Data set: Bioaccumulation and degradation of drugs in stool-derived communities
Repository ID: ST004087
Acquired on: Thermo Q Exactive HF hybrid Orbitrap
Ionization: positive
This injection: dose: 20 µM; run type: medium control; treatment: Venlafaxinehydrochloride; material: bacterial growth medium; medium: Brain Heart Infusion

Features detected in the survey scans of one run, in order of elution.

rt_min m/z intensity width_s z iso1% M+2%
1.56 267.145 2.8e6 8 1 13 -
1.56 61.040 1.9e6 5 - - -
1.56 118.065 1.9e6 6 - - -
1.56 154.098 1.7e6 6 1 10 -
1.56 98.097 1.4e6 7 - - -
1.56 225.123 8.3e5 12 - - -
1.56 332.200 8.0e5 5 1 23 -
1.56 366.185 7.5e5 4 - - -
1.56 273.123 4.5e5 6 - - -
1.57 121.076 2.0e6 5 - - -
1.57 145.076 1.6e6 5 - - -
1.57 237.160 1.6e6 8 - - -
1.57 139.087 6.4e5 14 - - -
1.57 248.113 5.5e5 9 - - -
1.57 323.124 3.7e5 5 - - -
1.57 256.118 3.4e5 9 - - -
1.58 101.108 1.1e6 6 - - -
1.58 138.091 8.6e5 9 - - -
1.58 235.108 3.7e5 6 - - -
1.59 319.118 3.5e6 3 1 11 -
1.59 380.150 1.4e6 3 1 18 -
1.59 144.102 9.4e5 9 - - -
1.59 130.123 8.2e5 7 - - -
1.59 417.096 8.0e5 4 - - -
1.59 185.092 7.0e5 8 - - -
1.59 239.175 6.9e5 15 - - -
1.59 373.245 6.7e5 5 - - -
1.59 361.173 5.7e5 3 - - -
1.59 215.995 5.5e5 5 - - -
1.59 230.140 5.3e5 30 - - -
1.59 224.996 4.1e5 8 - - -
1.59 310.176 3.8e5 7 - - -
1.60 81.017 1.4e6 18 - - -
1.60 316.150 4.5e5 7 - - -
1.60 202.144 4.1e5 8 - - -
1.60 350.169 4.0e5 15 - - -
1.60 236.164 3.8e5 5 - - -
1.60 374.229 3.6e5 11 - - -
1.60 97.040 3.6e5 44 - - -
1.60 211.108 2.0e6 3 - - -
1.60 259.144 8.0e5 12 - - -
1.60 257.128 7.5e5 8 - - -
1.60 228.134 6.3e5 7 - - -
1.60 487.266 3.9e5 5 - - -
1.61 148.097 3.8e6 9 1 5 -
1.61 141.102 2.7e6 6 - - -
1.61 463.241 2.1e6 4 - - -
1.61 570.314 1.9e6 4 1 27 -
1.61 195.149 1.5e6 7 - - -
1.61 209.128 1.2e6 8 - - -
1.61 623.340 9.5e5 7 1 31 -
1.61 374.174 8.3e5 5 - - -
1.61 439.255 6.5e5 8 - - -
1.61 288.192 6.0e5 6 - - -
1.61 204.087 5.8e5 8 - - -
1.61 345.213 5.2e5 7 - - -
1.61 265.118 4.9e5 10 - - -
1.61 366.143 3.4e5 3 - - -
1.62 360.213 9.2e5 6 - - -
1.62 232.145 8.1e5 7 - - -
1.62 271.166 8.0e5 12 - - -
1.62 536.308 4.6e5 9 - - -
1.62 250.129 4.2e5 8 - - -
1.62 592.295 3.9e5 5 - - -
1.62 383.167 3.7e5 5 - - -
1.62 284.161 8.7e5 6 - - -
1.62 287.070 4.7e5 5 - - -
1.63 97.076 2.4e6 4 - - -
1.63 140.082 2.3e6 5 1 9 -
1.63 165.102 1.6e6 6 - - -
1.63 197.129 1.4e6 7 - - -
1.63 338.080 1.4e6 5 - - -
1.63 507.243 1.3e6 4 1 29 -
1.63 155.118 7.1e5 6 - - -
1.63 235.987 7.0e5 5 - - -
1.63 384.086 6.9e5 6 - - -
1.63 275.160 6.7e5 8 - - -
1.63 60.783 6.2e5 6 - - -
1.63 539.180 6.1e5 5 - - -
1.63 364.223 6.0e5 4 - - -
1.63 136.507 5.6e5 4 - - -
1.63 135.619 4.9e5 3 - - -
1.63 464.243 4.6e5 3 - - -
1.63 60.784 4.6e5 5 - - -
1.63 781.305 3.8e5 5 - - -
1.64 74.097 4.7e6 7 - - -
1.64 222.113 4.2e6 7 - - -
1.64 60.045 3.5e6 5 - - -
1.64 84.081 2.5e6 16 - - -
1.64 195.113 2.2e6 4 1 11 -
1.64 315.145 1.2e6 6 - - -
1.64 212.128 1.1e6 10 - - -
1.64 277.013 1.0e6 5 - - -
1.64 428.214 1.0e6 3 1 20 -
1.64 376.187 9.2e5 4 - - -
1.64 343.059 8.7e5 8 - - -
1.64 103.055 5.5e5 4 - - -
1.64 538.324 5.1e5 4 - - -
1.64 117.066 4.4e5 7 - - -
1.64 176.107 3.9e5 4 - - -
